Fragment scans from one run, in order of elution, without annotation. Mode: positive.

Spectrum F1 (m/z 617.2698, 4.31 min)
Large (above 30% of base peak):
299.1410, 477.9878, 540.0035, 599.2550
Medium (5-30%):
199.0308, 204.9580, 206.9694, 232.9185, 285.9468, 286.1497, 291.2315, 297.1332, 309.9587, 313.1195, 352.9401, 371.9702, 413.9803, 416.9667, 429.3229, 460.1802, 475.9986, 476.1734, 479.2101, 484.0866, 544.1594, 573.1064, 584.2837, 585.2592

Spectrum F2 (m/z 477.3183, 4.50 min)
Large (above 30% of base peak):
477.3169
Medium (5-30%):
117.9570, 157.0848, 195.1281, 205.1654, 217.0559, 226.9523, 227.1175, 299.1367, 306.2813, 319.2578, 329.1287, 329.8122, 347.2931, 349.2296, 355.2616, 359.1248, 361.2706, 383.7964, 397.1675, 406.0159, 425.2885, 432.3509, 445.3416, 459.3115, 461.3211, 463.3337, 474.3563

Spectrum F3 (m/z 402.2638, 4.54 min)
Large (above 30% of base peak):
402.2628
Medium (5-30%):
117.9599, 125.0615, 129.0559, 137.9660, 148.0610, 162.0245, 163.0765, 177.9810, 225.2218, 249.7212, 255.1922, 283.2651, 284.2667, 287.1954, 311.8120, 321.7352, 324.8074, 324.8484, 341.2776, 356.2573, 376.9966, 378.0037, 378.9987, 379.1552, 382.3041, 400.2857, 400.3303

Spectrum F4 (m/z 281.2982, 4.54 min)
Large (above 30% of base peak):
281.2949
Medium (5-30%):
85.0923, 153.1661, 204.9995, 217.8634, 230.8864, 235.1244, 235.8789, 258.9020

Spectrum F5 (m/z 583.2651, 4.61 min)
Large (above 30% of base peak):
142.9380, 201.9810, 235.1360, 247.2079, 297.1290, 298.1299, 300.1384, 325.0578, 330.1626, 336.0549, 349.1167, 359.2626, 407.8829, 408.7008, 441.3487, 444.1866, 451.2138, 452.2094, 469.8175, 470.7361, 477.7056, 511.0091, 519.9567, 552.0815, 566.2092, 580.2053, 581.2181, 581.2947

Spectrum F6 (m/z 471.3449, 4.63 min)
Large (above 30% of base peak):
471.3454
Medium (5-30%):
80.9481, 127.0745, 190.8929, 207.1162, 217.0889, 217.9576, 237.9637, 245.0340, 279.1384, 281.2364, 285.9680, 304.2411, 307.2267, 317.2141, 323.2422, 362.7651, 371.1642, 372.7948, 373.3074, 407.3823, 424.3296, 425.2694, 426.3464, 434.3332, 442.7682, 447.2900, 469.3030

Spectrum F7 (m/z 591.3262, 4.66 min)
Large (above 30% of base peak):
299.1387
Medium (5-30%):
89.0525, 125.0965, 211.0909, 264.1121, 295.1303, 297.2414, 299.2031, 300.1453, 305.1776, 306.1902, 323.7676, 335.1667, 357.1516, 376.2204, 382.7165, 405.0984, 428.6678, 450.2006, 457.2568, 465.2425, 466.3814, 466.9298, 524.2510, 530.6298, 584.2130, 588.5637, 589.3871

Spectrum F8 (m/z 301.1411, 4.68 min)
Large (above 30% of base peak):
81.0678, 85.0631, 115.0699, 123.1171, 135.1160, 139.1081, 143.1398, 153.1312, 162.8954, 165.1615, 177.1602, 188.0830, 191.1767, 195.1793, 206.2034, 213.1809, 223.2145, 244.1578, 247.2327, 248.2492, 250.1024, 259.9247, 264.0372, 265.2579, 277.1651, 298.2421, 299.3119, 299.3542

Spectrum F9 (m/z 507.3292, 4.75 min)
Large (above 30% of base peak):
505.3463, 507.3297
Medium (5-30%):
149.1277, 161.9645, 173.0224, 175.0724, 175.1421, 189.0527, 191.8677, 249.0416, 286.1510, 299.0468, 315.1580, 329.2510, 330.1913, 332.2880, 336.8053, 347.2672, 370.1241, 423.2226, 426.2750, 465.0150, 465.8162, 471.3385, 488.3317, 491.2654, 504.3366, 505.3987

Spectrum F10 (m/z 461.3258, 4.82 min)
Large (above 30% of base peak):
461.3240
Medium (5-30%):
99.0780, 115.0820, 121.1051, 145.1063, 172.9875, 183.0974, 187.1505, 211.1573, 227.1403, 251.2422, 254.2202, 276.9596, 283.1744, 287.2390, 288.2481, 297.2121, 298.1144, 349.2373, 386.3110, 406.1752, 422.2550, 425.3059, 427.3225, 429.3441, 445.3239, 458.2965, 459.3082

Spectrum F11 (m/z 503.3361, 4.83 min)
Large (above 30% of base peak):
503.3347
Medium (5-30%):
93.0705, 135.0441, 137.1359, 148.9095, 159.0774, 172.8635, 219.0491, 219.1157, 227.1246, 245.1544, 262.1543, 263.2387, 277.0725, 283.1835, 302.2139, 372.7439, 389.9330, 402.3452, 411.3248, 441.9855, 443.1675, 456.1135, 459.2257, 469.3487, 485.1462, 499.8307, 501.3398

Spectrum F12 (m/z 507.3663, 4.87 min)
Large (above 30% of base peak):
505.3494, 507.3595
Medium (5-30%):
83.0211, 95.0847, 105.0722, 119.0883, 188.9054, 205.0528, 213.1680, 215.9180, 219.1729, 227.0903, 251.0310, 293.1854, 339.2535, 361.2367, 378.2677, 393.1603, 399.0754, 423.2032, 425.2163, 437.3432, 454.3340, 455.7105, 478.9882, 489.3050, 489.3538, 505.3103

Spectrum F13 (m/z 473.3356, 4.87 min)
Large (above 30% of base peak):
117.0948, 146.9184, 165.0511, 209.1570, 217.9517, 241.1827, 244.1449, 255.1499, 261.1812, 267.2185, 293.2356, 313.2105, 329.2093, 341.1797, 343.2296, 392.8121, 393.2064, 399.3208, 405.9464, 413.2012, 416.3192, 425.2675, 425.7677, 429.2498, 445.3719, 452.3526, 471.2602, 471.3233

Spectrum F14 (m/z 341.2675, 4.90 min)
Large (above 30% of base peak):
341.2669
Medium (5-30%):
76.0204, 84.0878, 103.0835, 116.9726, 121.1034, 137.1339, 169.9528, 175.0765, 191.8262, 215.9016, 280.2695, 290.0920, 321.1216, 339.1614
Small (below 5%):
263.2341, 291.1517, 322.2060, 339.2726

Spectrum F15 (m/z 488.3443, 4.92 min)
Large (above 30% of base peak):
201.1582, 433.3403, 472.3537, 485.3235, 486.3294, 488.3500
Medium (5-30%):
107.0488, 198.1543, 211.0918, 212.0962, 227.1743, 263.2011, 279.2350, 286.8141, 298.2509, 339.2307, 341.2216, 359.2606, 377.2720, 403.3546, 421.3271, 433.2957, 443.3576, 443.7043, 449.3702, 471.3617, 473.3712, 484.8901

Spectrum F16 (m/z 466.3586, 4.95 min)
Large (above 30% of base peak):
413.3419, 429.3381, 431.3435, 447.3454, 448.3503
Medium (5-30%):
109.1010, 171.1022, 190.1295, 202.9575, 240.1904, 284.1744, 285.2645, 299.1440, 299.2407, 307.2826, 318.2337, 331.2676, 332.2327, 332.2703, 340.2855, 345.2889, 348.2606, 387.3266, 389.3413, 390.3361, 401.3580, 414.3478, 432.3577

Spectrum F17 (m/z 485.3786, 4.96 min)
Large (above 30% of base peak):
109.1085, 127.1047, 141.1278, 143.0862, 161.1358, 173.1188, 235.9616, 277.2091, 279.2342, 295.2639, 303.2403, 318.2460, 319.2672, 323.2613, 329.2467, 375.2057, 377.2809, 381.2722, 403.3543, 420.0969, 421.3630, 423.3134, 426.7606, 429.3410, 452.2286, 465.3616, 466.3730, 467.3778

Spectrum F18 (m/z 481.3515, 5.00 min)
Large (above 30% of base peak):
481.3540
Medium (5-30%):
156.0884, 261.1392, 281.2466, 295.2426, 299.2641, 307.2638, 337.2402, 339.2555, 364.2514, 387.3205, 399.0773, 423.3481, 425.2630, 429.3447, 431.3594, 445.3703, 447.3452, 462.3759, 464.3912, 465.3611, 479.3315
Small (below 5%):
158.9908, 179.1445, 259.2482, 356.2444, 362.1313, 463.3452

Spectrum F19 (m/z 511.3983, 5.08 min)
Large (above 30% of base peak):
509.3849
Medium (5-30%):
113.0972, 197.1294, 253.1330, 339.2927, 351.2575, 403.3313, 449.2142, 493.3904, 508.3910, 509.3204
Small (below 5%):
83.0830, 102.0959, 111.1232, 161.1328, 179.1458, 189.1257, 236.1754, 281.1548, 291.2091, 307.0923, 325.2302, 333.2454, 335.2667, 345.2360, 373.2788, 382.2701, 450.3822

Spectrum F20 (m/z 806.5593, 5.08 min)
Large (above 30% of base peak):
184.0739
Medium (5-30%):
184.0376, 186.1619, 232.1787, 234.1220, 283.9262, 325.1299, 353.1719, 365.2077, 415.2790, 431.3643, 441.2882, 459.2951, 499.3317, 502.7265, 511.3360, 525.0541, 542.3436, 601.2625, 609.4779, 704.4338, 748.8698
Small (below 5%):
185.0903, 404.3504, 441.1257, 480.9704, 564.1470, 722.8333

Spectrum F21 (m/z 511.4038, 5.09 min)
Large (above 30% of base peak):
491.3801, 509.3846
Medium (5-30%):
149.0963, 173.1262, 245.9529, 288.1763, 295.1687, 301.2561, 305.2415, 317.2448, 335.2574, 339.2516, 345.2271, 347.2955, 350.3144, 381.2667, 437.3415, 455.3509, 457.3722, 459.2022, 465.2449, 467.3017, 473.3743, 475.3730, 492.3755, 493.3882, 494.3904, 508.3659

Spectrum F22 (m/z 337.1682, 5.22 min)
Large (above 30% of base peak):
337.1683
Medium (5-30%):
139.0332, 153.9980, 156.9746, 169.0160, 172.9843, 174.9898, 178.9950, 179.0435, 185.0089, 199.0033, 203.0163, 206.9936, 209.0121, 209.0783, 211.0168, 211.0327, 227.0574, 229.0365, 233.0882, 235.0980, 239.0546, 253.0704, 255.0689, 257.0755, 275.1924, 319.2584, 335.1374

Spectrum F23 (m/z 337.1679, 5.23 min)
Large (above 30% of base peak):
239.0613, 337.1676
Medium (5-30%):
157.0158, 158.9729, 170.9947, 179.0388, 181.0538, 185.0137, 189.0057, 191.0067, 199.0048, 199.0264, 203.0191, 209.0786, 211.0243, 213.0117, 217.0372, 227.0334, 229.0423, 265.0545, 335.1629
Small (below 5%):
171.0242, 180.9792, 197.0099, 251.1329, 253.0748, 287.1293, 318.0744

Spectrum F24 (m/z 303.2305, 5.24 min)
Large (above 30% of base peak):
85.1025, 122.9748, 136.1175, 144.9888, 149.1309, 153.1284, 227.0611, 239.0547, 245.2180, 250.1437, 263.2045, 272.0567, 279.8795

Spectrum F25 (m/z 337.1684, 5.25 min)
Large (above 30% of base peak):
337.1685
Medium (5-30%):
118.9787, 140.9879, 153.0255, 167.0024, 169.0162, 171.0020, 182.9995, 184.9878, 185.0160, 189.0094, 191.0066, 191.0296, 199.0031, 199.0257, 205.0262, 214.0194, 225.0407, 225.1042, 228.0546, 235.0995, 239.0345, 239.0581, 241.0800, 243.0598, 245.0400, 281.1974, 335.1655

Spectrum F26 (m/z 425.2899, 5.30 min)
Large (above 30% of base peak):
387.3261, 425.2859
Medium (5-30%):
115.9641, 150.1220, 161.1324, 171.0631, 191.1397, 207.2134, 229.1932, 238.2633, 279.2286, 305.1202, 341.7927, 363.3037, 369.3132, 377.3355, 386.3094, 405.3337, 406.3367, 423.2202, 423.3367, 423.4247
Small (below 5%):
110.1048, 121.1042, 211.0783, 325.1580, 381.8254, 406.3036

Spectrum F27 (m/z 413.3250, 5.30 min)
Large (above 30% of base peak):
413.3257
Medium (5-30%):
83.0263, 97.0994, 107.9643, 175.1484, 181.1632, 182.1597, 189.0079, 199.1719, 219.0292, 242.8698, 317.2835, 330.3268, 331.2732, 332.2225, 332.9452, 402.3477, 411.3063
Small (below 5%):
287.1937, 373.3073

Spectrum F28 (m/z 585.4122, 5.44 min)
Large (above 30% of base peak):
361.2343, 585.4100
Medium (5-30%):
299.1393, 300.1479, 362.2379, 363.2418, 565.3764, 583.2579, 583.3958
Small (below 5%):
232.1402, 240.1318, 257.2432, 269.1394, 273.0587, 277.1319, 286.1345, 297.1209, 303.1547, 327.2245, 354.7828, 415.3560, 503.2781, 504.2673, 506.2823, 559.3235, 567.3975, 569.5334, 582.4012

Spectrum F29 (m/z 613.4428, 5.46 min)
Large (above 30% of base peak):
613.4399
Medium (5-30%):
611.4279
Small (below 5%):
97.1034, 131.0907, 139.1132, 162.9065, 165.1273, 209.0819, 255.2274, 272.0948, 277.1831, 287.1468, 291.0164, 317.2080, 331.2063, 332.1952, 333.2027, 334.2153, 335.2147, 377.0907, 394.1108, 457.2634, 507.2251, 511.3367, 573.3424, 593.5305, 595.5453, 610.4393

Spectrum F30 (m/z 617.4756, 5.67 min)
Large (above 30% of base peak):
615.4603, 617.4739
Medium (5-30%):
337.2356, 615.3864
Small (below 5%):
197.0826, 221.1565, 299.1365, 299.2545, 315.1440, 316.1354, 319.2382, 335.2180, 338.2322, 338.2598, 339.2520, 340.2507, 421.3529, 455.9802, 477.9909, 493.3338, 497.5257, 517.0349, 540.0065, 540.0339, 579.3496, 579.4954, 601.4953, 614.4938

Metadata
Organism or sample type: Homo sapiens
MS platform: maXis
Preparation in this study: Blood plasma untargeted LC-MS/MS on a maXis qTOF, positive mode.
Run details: treatment: probe drugs (omeprazole, dextromethorphan, caffeine, midazolam); method: LC-MS/MS positive mode maXis; time: 240 min after dosing; clinical group: before antibiotics; material: blood plasma
Project: INN - Drug Metabolism Blood
Accession: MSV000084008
